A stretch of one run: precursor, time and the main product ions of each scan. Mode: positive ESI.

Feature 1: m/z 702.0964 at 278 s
peak 167.033 13
peak 209.115 12
peak 228.056 19
peak 253.049 13
peak 288.080 17
peak 321.061 15
peak 330.053 14
peak 350.880 12
peak 352.915 13
peak 436.959 13
peak 448.787 13
peak 475.148 100
peak 476.146 44
peak 478.155 15

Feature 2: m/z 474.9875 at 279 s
peak 108.042 56
peak 109.039 58
peak 156.104 54
peak 177.067 65
peak 182.934 56
peak 202.092 73
peak 203.061 58
peak 227.055 100
peak 228.059 100
peak 229.066 82
peak 248.097 62
peak 288.084 60
peak 370.861 58
peak 473.233 58

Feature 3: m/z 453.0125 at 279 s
peak 108.056 30
peak 136.077 51
peak 160.076 37
peak 178.085 32
peak 179.086 22
peak 188.069 22
peak 190.062 22
peak 191.070 36
peak 203.070 28
peak 204.063 42
peak 231.065 100
peak 248.093 22
peak 249.090 25
peak 302.102 66

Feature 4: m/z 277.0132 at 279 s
peak 108.900 25
peak 128.068 30
peak 129.066 33
peak 142.074 26
peak 159.090 26
peak 173.095 27
peak 189.092 76
peak 203.081 36
peak 204.055 30
peak 218.094 100
peak 219.093 36
peak 231.108 26
peak 250.076 26
peak 272.150 28

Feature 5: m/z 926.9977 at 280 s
peak 228.070 28
peak 270.086 26
peak 343.413 22
peak 345.847 22
peak 431.349 23
peak 432.002 23
peak 475.148 100
peak 476.142 26
peak 518.987 20
peak 591.969 20
peak 696.759 21
peak 790.172 31
peak 915.046 25
peak 924.026 26

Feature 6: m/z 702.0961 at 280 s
peak 228.054 20
peak 228.975 18
peak 245.091 22
peak 250.183 20
peak 253.151 27
peak 380.939 22
peak 457.030 26
peak 475.144 100
peak 476.132 32
peak 476.145 20
peak 476.168 22
peak 529.807 28
peak 568.968 18
peak 617.941 21

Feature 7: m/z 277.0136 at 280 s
peak 105.065 15
peak 107.084 16
peak 131.049 20
peak 157.068 15
peak 161.095 15
peak 162.058 17
peak 173.094 16
peak 175.077 19
peak 177.046 15
peak 179.075 17
peak 189.088 47
peak 190.095 24
peak 203.070 29
peak 218.094 100

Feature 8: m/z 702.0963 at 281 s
peak 156.948 30
peak 226.950 34
peak 250.180 41
peak 289.176 34
peak 342.749 31
peak 383.882 34
peak 386.906 38
peak 393.811 41
peak 433.029 34
peak 438.434 42
peak 473.160 32
peak 475.148 100
peak 541.109 36
peak 662.989 34

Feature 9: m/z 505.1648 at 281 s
peak 154.918 40
peak 268.182 47
peak 268.912 45
peak 270.196 35
peak 270.979 38
peak 273.099 49
peak 279.122 35
peak 323.936 37
peak 367.732 54
peak 371.118 41
peak 415.095 36
peak 435.277 45
peak 492.122 52
peak 503.312 100

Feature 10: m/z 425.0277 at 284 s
peak 122.026 42
peak 145.064 46
peak 160.070 50
peak 175.076 48
peak 178.090 68
peak 180.963 53
peak 203.072 100
peak 226.950 54
peak 231.061 94
peak 240.979 52
peak 248.088 87
peak 260.139 45
peak 267.181 48
peak 285.088 43

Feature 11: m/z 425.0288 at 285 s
peak 107.070 38
peak 123.068 42
peak 136.073 58
peak 144.056 34
peak 162.063 42
peak 178.087 42
peak 203.069 100
peak 214.081 41
peak 230.080 35
peak 231.063 53
peak 248.086 48
peak 285.919 41
peak 302.088 54
peak 356.427 47

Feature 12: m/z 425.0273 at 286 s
peak 136.075 61
peak 150.059 42
peak 160.076 81
peak 162.078 40
peak 169.072 38
peak 178.084 100
peak 190.066 40
peak 203.074 87
peak 231.062 54
peak 232.076 37
peak 242.081 41
peak 244.014 44
peak 260.121 36
peak 275.195 40

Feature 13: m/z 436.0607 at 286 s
peak 141.029 61
peak 158.094 50
peak 167.134 40
peak 176.106 100
peak 177.123 39
peak 184.090 52
peak 193.057 40
peak 216.138 42
peak 233.147 70
peak 253.080 79
peak 253.139 38
peak 281.084 41
peak 305.076 52
peak 433.704 38

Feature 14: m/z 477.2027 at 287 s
peak 158.831 9
peak 165.151 11
peak 176.106 29
peak 177.107 10
peak 189.065 9
peak 216.124 8
peak 216.150 10
peak 234.145 12
peak 235.151 8
peak 250.178 25
peak 263.061 10
peak 281.068 17
peak 436.208 100
peak 437.209 31

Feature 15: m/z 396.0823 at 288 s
peak 108.036 19
peak 109.099 22
peak 119.048 19
peak 119.857 25
peak 136.114 33
peak 137.123 28
peak 138.131 24
peak 159.082 20
peak 164.142 21
peak 177.057 20
peak 180.102 35
peak 191.109 22
peak 231.099 100
peak 294.182 20

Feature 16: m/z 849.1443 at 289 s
peak 436.209 100
peak 437.213 26
peak 438.189 19
peak 439.192 3

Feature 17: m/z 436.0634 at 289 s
peak 138.128 19
peak 153.016 14
peak 175.121 16
peak 176.103 100
peak 177.108 37
peak 193.143 14
peak 214.110 14
peak 232.129 20
peak 233.145 18
peak 234.146 18
peak 242.834 16
peak 265.139 17
peak 276.122 18
peak 322.722 14

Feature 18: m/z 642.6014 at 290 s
peak 138.128 49
peak 164.142 28
peak 193.148 44
peak 231.097 32
peak 232.086 29
peak 370.202 19
peak 396.216 44
peak 436.209 100
peak 437.216 29
peak 438.189 37
peak 454.155 40
peak 455.162 18
peak 472.161 77
peak 490.168 33

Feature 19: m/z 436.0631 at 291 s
peak 138.127 51
peak 149.095 37
peak 176.105 96
peak 177.108 56
peak 219.103 100
peak 231.097 48
peak 232.085 54
peak 233.141 55
peak 242.065 56
peak 253.083 66
peak 256.076 37
peak 259.095 68
peak 276.125 37
peak 370.201 41

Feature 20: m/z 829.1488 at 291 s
peak 138.128 51
peak 164.142 11
peak 180.102 19
peak 193.145 36
peak 231.102 38
peak 259.095 14
peak 276.123 19
peak 370.200 100
peak 371.205 26
peak 396.215 67
peak 397.218 16
peak 398.196 18
peak 414.226 26
peak 416.207 22

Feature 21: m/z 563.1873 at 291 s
peak 155.069 71
peak 220.068 78
peak 254.048 90
peak 256.086 84
peak 263.060 71
peak 311.042 76
peak 402.232 90
peak 438.450 73
peak 441.164 71
peak 466.821 75
peak 513.976 76
peak 556.170 73
peak 557.894 96
peak 561.261 100

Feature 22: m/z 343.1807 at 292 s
peak 133.032 16
peak 136.998 15
peak 139.042 19
peak 183.175 17
peak 184.217 11
peak 194.109 14
peak 211.980 10
peak 212.917 15
peak 239.881 14
peak 240.231 100
peak 241.225 13
peak 265.159 13
peak 266.138 13
peak 285.169 13

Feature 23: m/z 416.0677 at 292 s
peak 136.113 17
peak 137.119 21
peak 138.128 19
peak 173.095 18
peak 193.144 15
peak 203.071 39
peak 203.106 23
peak 218.092 18
peak 219.100 98
peak 231.100 100
peak 232.104 19
peak 259.095 15
peak 276.121 32
peak 370.199 14

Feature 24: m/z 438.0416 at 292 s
peak 95.081 32
peak 130.065 33
peak 174.095 100
peak 176.099 34
peak 197.045 41
peak 214.082 39
peak 222.116 32
peak 232.109 36
peak 233.066 34
peak 250.088 34
peak 256.085 36
peak 355.102 38
peak 380.100 46
peak 436.210 41

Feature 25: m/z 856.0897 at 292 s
peak 234.142 4
peak 421.179 9
peak 434.172 4
peak 436.212 22
peak 436.818 4
peak 437.210 17
peak 438.188 66
peak 439.191 27
peak 440.194 9
peak 443.157 100
peak 444.161 47
peak 445.164 6
peak 454.150 4
peak 472.177 4

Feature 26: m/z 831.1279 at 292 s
peak 138.126 72
peak 140.105 31
peak 174.093 47
peak 180.104 48
peak 193.143 26
peak 231.101 47
peak 259.094 33
peak 276.125 40
peak 370.201 100
peak 371.204 34
peak 396.216 46
peak 398.194 50
peak 416.205 33
peak 421.171 44

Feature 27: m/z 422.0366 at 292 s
peak 130.065 5
peak 131.073 8
peak 142.064 4
peak 143.073 14
peak 159.068 28
peak 160.071 4
peak 173.083 4
peak 174.091 100
peak 175.094 10
peak 191.069 3

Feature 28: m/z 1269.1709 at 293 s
peak 252.221 17
peak 421.824 17
peak 432.846 21
peak 436.208 100
peak 437.212 18
peak 443.154 93
peak 444.164 32
peak 469.167 18
peak 529.146 18
peak 649.756 21
peak 762.127 17
peak 806.258 23
peak 835.395 20
peak 982.212 22

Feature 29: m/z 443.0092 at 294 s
peak 161.081 35
peak 174.090 41
peak 187.035 39
peak 187.056 38
peak 203.071 32
peak 217.075 45
peak 230.062 100
peak 231.034 36
peak 239.072 93
peak 256.098 32
peak 275.043 32
peak 325.966 42
peak 389.961 33
peak 431.159 37

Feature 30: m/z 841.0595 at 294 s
peak 174.090 100
peak 175.094 13
peak 203.117 8
peak 274.101 3
peak 404.147 4
peak 421.176 61
peak 422.179 15
peak 423.176 8

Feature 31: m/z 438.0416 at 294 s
peak 121.977 38
peak 142.064 46
peak 158.059 84
peak 173.085 100
peak 174.089 47
peak 188.989 39
peak 194.040 43
peak 215.136 40
peak 239.081 37
peak 241.054 38
peak 248.074 66
peak 327.092 38
peak 334.068 37
peak 343.099 42

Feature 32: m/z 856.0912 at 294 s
peak 173.088 19
peak 174.090 24
peak 421.163 17
peak 433.161 17
peak 436.205 33
peak 437.219 18
peak 438.184 20
peak 440.149 28
peak 441.531 21
peak 443.158 100
peak 444.162 21
peak 445.148 24
peak 468.138 17
peak 523.768 18

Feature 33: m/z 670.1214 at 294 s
peak 129.063 11
peak 174.837 11
peak 232.749 9
peak 243.110 8
peak 248.072 12
peak 250.179 100
peak 251.141 12
peak 251.177 15
peak 255.153 8
peak 279.098 10
peak 390.174 9
peak 435.011 8
peak 443.162 25
peak 511.285 8

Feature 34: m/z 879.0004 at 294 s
peak 134.997 39
peak 372.188 29
peak 443.156 41
peak 444.166 34
peak 459.128 100
peak 460.190 29
peak 461.149 38
peak 461.731 34
peak 475.188 38
peak 557.269 31
peak 646.544 30
peak 683.005 43
peak 746.049 34
peak 875.330 30

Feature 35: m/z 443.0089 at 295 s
peak 131.106 55
peak 144.076 59
peak 173.081 69
peak 174.088 100
peak 184.985 56
peak 186.092 57
peak 226.076 61
peak 231.031 56
peak 232.058 66
peak 239.072 61
peak 273.054 57
peak 278.700 64
peak 292.016 60
peak 440.662 58

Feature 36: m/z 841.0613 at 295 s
peak 174.092 100
peak 175.095 11
peak 203.118 3
peak 421.176 47
peak 422.179 13

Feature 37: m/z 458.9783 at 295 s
peak 147.039 40
peak 151.177 42
peak 159.066 100
peak 173.082 44
peak 174.089 76
peak 175.095 52
peak 212.053 44
peak 224.060 41
peak 231.055 44
peak 239.111 42
peak 242.050 42
peak 243.042 42
peak 248.077 87
peak 324.818 40

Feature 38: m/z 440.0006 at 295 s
peak 146.057 17
peak 158.058 38
peak 160.076 36
peak 173.084 51
peak 174.092 100
peak 220.051 17
peak 231.068 19
peak 239.071 34
peak 242.062 17
peak 248.077 25
peak 250.064 17
peak 254.088 17
peak 304.048 32
peak 306.058 16

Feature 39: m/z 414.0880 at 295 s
peak 109.081 41
peak 114.059 42
peak 122.096 47
peak 122.953 40
peak 133.037 50
peak 136.113 75
peak 137.120 44
peak 138.128 100
peak 193.148 53
peak 203.107 45
peak 210.185 45
peak 219.102 44
peak 231.103 73
peak 276.126 71

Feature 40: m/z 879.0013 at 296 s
peak 101.071 27
peak 107.928 33
peak 161.079 23
peak 318.105 26
peak 433.116 24
peak 440.157 25
peak 441.118 27
peak 456.154 29
peak 456.652 30
peak 457.669 28
peak 459.130 100
peak 460.124 22
peak 505.126 25
peak 668.777 25

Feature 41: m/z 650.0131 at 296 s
peak 160.080 16
peak 173.085 23
peak 174.091 25
peak 248.068 26
peak 309.091 17
peak 421.188 16
peak 433.135 35
peak 440.148 100
peak 441.156 23
peak 443.158 24
peak 449.159 15
peak 449.656 14
peak 460.129 15
peak 477.135 18

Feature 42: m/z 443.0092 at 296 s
peak 130.066 34
peak 158.058 59
peak 159.066 57
peak 160.076 48
peak 173.081 100
peak 174.087 71
peak 175.050 33
peak 175.093 40
peak 195.066 33
peak 226.016 49
peak 239.077 39
peak 245.041 34
peak 291.063 36
peak 338.093 33

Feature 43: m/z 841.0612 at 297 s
peak 159.070 5
peak 174.091 100
peak 175.095 13
peak 203.118 4
peak 421.175 49
peak 422.178 14
peak 423.183 3

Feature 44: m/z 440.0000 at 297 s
peak 132.076 36
peak 159.069 50
peak 160.072 37
peak 173.086 42
peak 174.090 100
peak 175.061 30
peak 201.010 29
peak 205.045 31
peak 212.058 31
peak 216.029 30
peak 232.059 31
peak 239.071 30
peak 248.075 52
peak 291.053 45

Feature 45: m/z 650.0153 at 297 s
peak 173.085 53
peak 174.090 85
peak 202.084 43
peak 203.117 37
peak 239.069 54
peak 248.077 49
peak 273.057 47
peak 345.156 36
peak 422.168 33
peak 425.130 44
peak 433.138 86
peak 440.152 100
peak 441.155 43
peak 459.121 71

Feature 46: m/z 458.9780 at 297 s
peak 147.062 42
peak 158.043 58
peak 173.078 73
peak 174.091 100
peak 206.050 45
peak 213.109 48
peak 221.055 47
peak 239.071 98
peak 243.067 54
peak 244.851 56
peak 248.070 92
peak 298.063 48
peak 304.051 44
peak 416.747 46

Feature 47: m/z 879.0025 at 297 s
peak 158.014 35
peak 289.924 35
peak 291.064 43
peak 291.941 35
peak 337.969 34
peak 421.179 38
peak 443.152 44
peak 445.169 33
peak 459.112 76
peak 459.138 100
peak 460.134 59
peak 462.116 35
peak 463.208 34
peak 585.084 41

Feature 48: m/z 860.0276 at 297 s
peak 440.150 12
peak 443.157 100
peak 444.156 18
peak 445.168 4

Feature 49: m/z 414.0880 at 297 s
peak 136.111 53
peak 138.125 86
peak 154.120 90
peak 182.154 98
peak 193.140 75
peak 194.148 54
peak 203.070 53
peak 203.104 52
peak 204.078 52
peak 205.086 100
peak 219.100 64
peak 231.104 73
peak 307.273 63
peak 370.192 65

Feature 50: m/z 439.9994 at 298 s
peak 114.031 50
peak 124.996 43
peak 146.063 89
peak 158.059 59
peak 159.065 65
peak 160.077 100
peak 173.087 67
peak 174.092 63
peak 175.089 46
peak 200.055 43
peak 212.047 43
peak 244.026 46
peak 248.081 50
peak 265.084 48

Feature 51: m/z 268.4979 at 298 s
peak 130.055 29
peak 134.032 32
peak 143.067 28
peak 145.042 28
peak 146.059 100
peak 159.064 27
peak 174.091 38
peak 189.043 33
peak 201.012 28
peak 210.046 33
peak 212.055 32
peak 214.060 27
peak 219.970 30
peak 231.061 36

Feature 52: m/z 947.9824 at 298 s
peak 107.967 34
peak 132.984 28
peak 133.064 35
peak 291.053 32
peak 385.232 32
peak 412.819 30
peak 441.452 29
peak 443.154 100
peak 444.152 32
peak 488.996 31
peak 504.834 28
peak 565.076 30
peak 722.658 32
peak 830.995 29

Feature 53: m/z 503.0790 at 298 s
peak 105.070 100
peak 144.080 52
peak 173.086 37
peak 175.089 42
peak 181.057 41
peak 253.008 49
peak 291.013 39
peak 347.070 50
peak 366.367 40
peak 389.262 34
peak 404.214 33
peak 420.011 47
peak 443.153 32
peak 490.877 39

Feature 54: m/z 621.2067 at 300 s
peak 105.055 70
peak 134.999 93
peak 205.117 74
peak 218.936 83
peak 275.175 100
peak 314.339 83
peak 443.143 76
peak 462.817 59
peak 521.579 50
peak 551.099 57
peak 562.742 67
peak 564.282 80
peak 619.104 39
peak 621.205 28

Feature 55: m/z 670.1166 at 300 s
peak 190.925 52
peak 203.776 52
peak 222.938 56
peak 250.174 100
peak 251.182 58
peak 347.088 39
peak 388.964 40
peak 397.889 46
peak 404.895 41
peak 444.157 39
peak 445.837 38
peak 483.843 51
peak 569.399 51
peak 666.447 44

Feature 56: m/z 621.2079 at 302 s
peak 137.054 48
peak 211.236 52
peak 215.031 49
peak 226.959 49
peak 228.133 49
peak 311.066 56
peak 321.115 50
peak 331.208 100
peak 412.055 51
peak 487.338 48
peak 571.872 58
peak 573.873 55
peak 601.791 55
peak 609.529 61

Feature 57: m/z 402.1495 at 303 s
peak 123.984 27
peak 158.114 36
peak 174.075 100
peak 175.078 33
peak 186.080 36
peak 186.926 27
peak 228.016 35
peak 230.140 67
peak 235.057 31
peak 249.196 29
peak 274.892 27
peak 281.180 27
peak 286.213 32
peak 399.284 29

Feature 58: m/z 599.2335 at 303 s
peak 117.094 69
peak 140.109 40
peak 146.068 43
peak 189.061 42
peak 190.115 43
peak 246.078 49
peak 279.071 48
peak 307.099 38
peak 324.123 100
peak 346.058 47
peak 363.109 38
peak 377.254 39
peak 412.694 42
peak 418.193 81

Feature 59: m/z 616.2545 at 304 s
peak 115.088 100
peak 233.166 100
peak 236.065 90
peak 260.975 92
peak 282.058 77
peak 340.902 69
peak 350.870 81
peak 462.908 69
peak 486.192 67
peak 507.185 69
peak 519.681 90
peak 521.152 67
peak 576.130 94
peak 584.145 67

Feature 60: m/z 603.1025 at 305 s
peak 95.088 11
peak 140.107 56
peak 141.108 11
peak 158.119 15
peak 189.054 12
peak 246.077 23
peak 247.079 11
peak 279.100 32
peak 324.123 29
peak 340.151 12
peak 418.200 100
peak 419.203 26
peak 445.209 11
peak 557.296 15

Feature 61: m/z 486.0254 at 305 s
peak 101.949 58
peak 124.112 63
peak 189.056 53
peak 190.060 57
peak 191.057 46
peak 211.117 49
peak 214.086 45
peak 246.074 91
peak 335.059 54
peak 339.162 56
peak 381.040 48
peak 387.051 51
peak 418.207 100
peak 430.865 51

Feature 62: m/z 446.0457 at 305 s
peak 105.039 47
peak 123.130 52
peak 153.107 46
peak 189.055 100
peak 195.085 47
peak 197.012 96
peak 223.027 47
peak 229.063 51
peak 229.090 48
peak 246.075 75
peak 251.075 46
peak 280.102 46
peak 307.102 46
peak 324.136 75

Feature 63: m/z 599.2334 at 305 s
peak 112.116 9
peak 140.106 31
peak 189.055 25
peak 201.053 13
peak 229.054 10
peak 246.072 25
peak 252.006 9
peak 279.103 33
peak 299.745 13
peak 324.122 28
peak 336.127 20
peak 340.161 25
peak 418.199 100
peak 445.209 15

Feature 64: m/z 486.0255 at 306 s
peak 112.042 32
peak 189.055 100
peak 196.064 56
peak 227.040 36
peak 232.073 35
peak 242.062 39
peak 267.092 32
peak 279.101 59
peak 280.106 34
peak 300.162 35
peak 324.119 49
peak 325.133 57
peak 418.194 67
peak 482.880 33

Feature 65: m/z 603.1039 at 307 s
peak 112.116 11
peak 140.108 46
peak 246.075 27
peak 266.090 9
peak 267.101 14
peak 279.099 35
peak 307.098 12
peak 324.121 16
peak 325.129 11
peak 340.152 12
peak 418.199 100
peak 419.202 30
peak 446.213 10
peak 557.299 10

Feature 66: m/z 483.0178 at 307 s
peak 152.107 28
peak 189.054 97
peak 196.063 26
peak 214.076 36
peak 229.046 53
peak 246.074 49
peak 250.094 38
peak 267.108 45
peak 279.094 31
peak 307.094 26
peak 324.124 55
peak 340.151 42
peak 418.201 100
peak 419.199 57

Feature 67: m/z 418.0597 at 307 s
peak 140.036 44
peak 174.090 89
peak 178.082 50
peak 189.053 100
peak 194.109 44
peak 222.107 45
peak 238.081 43
peak 246.074 99
peak 246.096 44
peak 266.093 48
peak 279.100 62
peak 324.128 46
peak 325.126 44
peak 340.154 52

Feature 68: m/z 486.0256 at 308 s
peak 95.087 45
peak 189.058 100
peak 196.063 38
peak 206.049 42
peak 214.075 43
peak 229.058 37
peak 246.070 41
peak 267.105 42
peak 279.098 63
peak 324.125 57
peak 325.122 36
peak 336.131 36
peak 418.203 99
peak 419.203 65

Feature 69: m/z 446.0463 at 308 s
peak 95.085 32
peak 110.095 32
peak 140.064 36
peak 152.108 57
peak 179.081 32
peak 189.056 100
peak 208.081 31
peak 230.056 47
peak 246.076 51
peak 249.093 55
peak 250.089 36
peak 279.103 51
peak 340.054 31
peak 340.151 81

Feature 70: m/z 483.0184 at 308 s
peak 152.108 37
peak 189.058 78
peak 214.077 27
peak 224.053 49
peak 232.088 28
peak 246.076 90
peak 266.095 33
peak 279.101 100
peak 324.123 63
peak 340.146 46
peak 368.052 34
peak 418.195 55
peak 419.202 68
peak 420.209 33

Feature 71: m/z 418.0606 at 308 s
peak 95.089 34
peak 108.079 36
peak 120.088 33
peak 149.017 33
peak 163.958 30
peak 173.088 30
peak 174.093 59
peak 189.050 100
peak 190.069 42
peak 201.058 34
peak 210.222 43
peak 246.078 47
peak 265.084 41
peak 341.152 32

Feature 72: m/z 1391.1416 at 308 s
peak 180.108 11
peak 279.101 14
peak 324.119 11
peak 418.199 100
peak 419.199 32
peak 420.204 9
peak 421.375 9
peak 446.195 39
peak 447.199 31
peak 464.197 24
peak 465.203 11
peak 486.186 22
peak 487.205 11
peak 508.162 10

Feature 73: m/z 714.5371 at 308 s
peak 114.154 17
peak 138.165 16
peak 279.101 23
peak 307.097 19
peak 418.203 64
peak 419.210 24
peak 420.208 18
peak 486.188 17
peak 502.150 33
peak 503.153 45
peak 504.164 18
peak 520.160 100
peak 521.162 38
peak 522.173 22

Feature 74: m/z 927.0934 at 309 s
peak 279.101 7
peak 280.107 4
peak 307.096 5
peak 312.209 5
peak 324.120 20
peak 336.123 5
peak 340.158 14
peak 418.111 5
peak 418.200 100
peak 419.202 33
peak 420.210 6
peak 446.198 9
peak 486.197 5
peak 537.396 5

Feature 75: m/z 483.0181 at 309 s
peak 95.084 77
peak 124.115 42
peak 137.001 42
peak 173.938 64
peak 189.055 59
peak 196.064 42
peak 241.153 42
peak 246.076 50
peak 278.986 42
peak 279.099 58
peak 323.034 45
peak 324.125 100
peak 327.132 41
peak 418.203 56

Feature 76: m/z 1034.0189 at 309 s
peak 247.102 26
peak 263.099 33
peak 273.143 26
peak 425.275 31
peak 441.809 30
peak 486.187 100
peak 487.191 27
peak 508.179 99
peak 509.179 25
peak 571.146 25
peak 705.752 25
peak 810.665 31
peak 844.119 27
peak 852.484 28

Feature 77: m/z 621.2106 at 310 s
peak 107.968 46
peak 125.057 44
peak 149.010 45
peak 156.956 30
peak 181.183 54
peak 191.077 39
peak 242.072 54
peak 298.304 53
peak 386.014 43
peak 420.184 30
peak 445.279 32
peak 475.397 31
peak 508.190 31
peak 619.405 100

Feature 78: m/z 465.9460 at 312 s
peak 156.037 34
peak 166.043 61
peak 168.035 47
peak 189.053 100
peak 193.104 40
peak 205.088 34
peak 208.112 32
peak 217.089 59
peak 246.073 47
peak 247.082 64
peak 249.111 42
peak 265.103 36
peak 279.003 32
peak 401.103 35

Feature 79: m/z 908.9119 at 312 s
peak 217.081 7
peak 266.073 5
peak 285.072 8
peak 398.124 6
peak 418.195 8
peak 444.111 7
peak 446.108 7
peak 466.103 100
peak 467.105 37
peak 468.097 39
peak 469.099 9
peak 488.099 9
peak 505.107 5
peak 824.599 5

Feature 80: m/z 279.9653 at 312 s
peak 96.984 39
peak 107.051 36
peak 120.014 27
peak 125.018 62
peak 131.023 72
peak 140.027 27
peak 148.055 46
peak 149.036 100
peak 158.041 94
peak 161.065 27
peak 184.012 33
peak 192.990 26
peak 205.085 57
peak 247.095 26

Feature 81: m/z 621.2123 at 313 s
peak 178.070 62
peak 210.049 89
peak 325.276 49
peak 343.077 66
peak 379.065 72
peak 425.733 92
peak 452.374 61
peak 468.121 52
peak 482.067 64
peak 497.407 62
peak 509.185 52
peak 518.083 59
peak 519.087 64
peak 619.411 100

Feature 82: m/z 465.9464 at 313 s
peak 154.044 48
peak 166.039 100
peak 168.039 61
peak 187.078 52
peak 205.088 42
peak 229.083 77
peak 245.083 66
peak 301.053 44
peak 340.150 44
peak 345.044 44
peak 387.060 53
peak 398.114 46
peak 418.196 52
peak 427.283 43

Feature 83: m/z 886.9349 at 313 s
peak 154.041 17
peak 166.042 69
peak 167.044 7
peak 168.038 16
peak 205.086 11
peak 212.046 6
peak 217.085 30
peak 398.113 51
peak 399.117 17
peak 400.113 17
peak 444.119 100
peak 445.122 28
peak 446.118 32
peak 447.118 7

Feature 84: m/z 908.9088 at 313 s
peak 166.040 6
peak 217.086 3
peak 285.072 4
peak 398.115 5
peak 444.120 7
peak 456.117 7
peak 466.101 100
peak 467.105 30
peak 468.098 31
peak 469.102 8

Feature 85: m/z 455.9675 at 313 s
peak 130.067 12
peak 143.086 10
peak 154.042 23
peak 166.041 83
peak 167.045 12
peak 168.039 17
peak 171.081 32
peak 201.091 88
peak 202.095 14
peak 216.077 26
peak 217.086 57
peak 229.085 100
peak 230.088 19
peak 410.115 10

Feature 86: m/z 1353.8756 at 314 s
peak 285.070 4
peak 444.122 4
peak 445.108 3
peak 466.102 100
peak 467.104 23
peak 468.100 33
peak 469.098 14

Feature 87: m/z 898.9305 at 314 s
peak 154.042 18
peak 166.041 73
peak 168.038 21
peak 201.091 20
peak 217.084 34
peak 229.086 51
peak 398.113 33
peak 410.114 35
peak 444.119 62
peak 445.124 21
peak 446.114 18
peak 456.118 100
peak 457.120 27
peak 458.115 36

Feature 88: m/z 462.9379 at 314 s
peak 103.055 21
peak 131.076 23
peak 154.041 20
peak 156.044 22
peak 166.042 100
peak 187.075 22
peak 205.085 23
peak 217.083 29
peak 218.088 23
peak 275.026 20
peak 276.021 20
peak 315.020 22
peak 387.043 22
peak 398.111 36

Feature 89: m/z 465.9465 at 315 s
peak 131.072 44
peak 141.069 46
peak 166.043 52
peak 168.038 36
peak 171.169 37
peak 187.077 54
peak 189.128 32
peak 217.083 100
peak 233.029 36
peak 278.845 34
peak 293.040 63
peak 324.122 43
peak 387.074 63
peak 400.124 47

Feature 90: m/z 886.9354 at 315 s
peak 131.095 9
peak 154.041 25
peak 156.038 10
peak 166.041 48
peak 168.037 31
peak 205.082 30
peak 217.086 39
peak 398.113 60
peak 399.112 18
peak 400.111 19
peak 444.117 100
peak 445.122 37
peak 446.116 60
peak 447.114 10

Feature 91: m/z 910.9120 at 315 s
peak 154.041 9
peak 166.042 26
peak 168.040 12
peak 201.093 9
peak 216.083 8
peak 217.085 11
peak 229.083 21
peak 456.119 54
peak 457.122 15
peak 458.115 16
peak 466.101 100
peak 467.107 27
peak 468.099 19
peak 469.100 7

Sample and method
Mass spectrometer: maXis
Run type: standard
Material: natural product library compound MLS001048954
Method: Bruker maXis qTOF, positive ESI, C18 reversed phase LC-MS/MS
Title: NIH Natural Products Library
Accession: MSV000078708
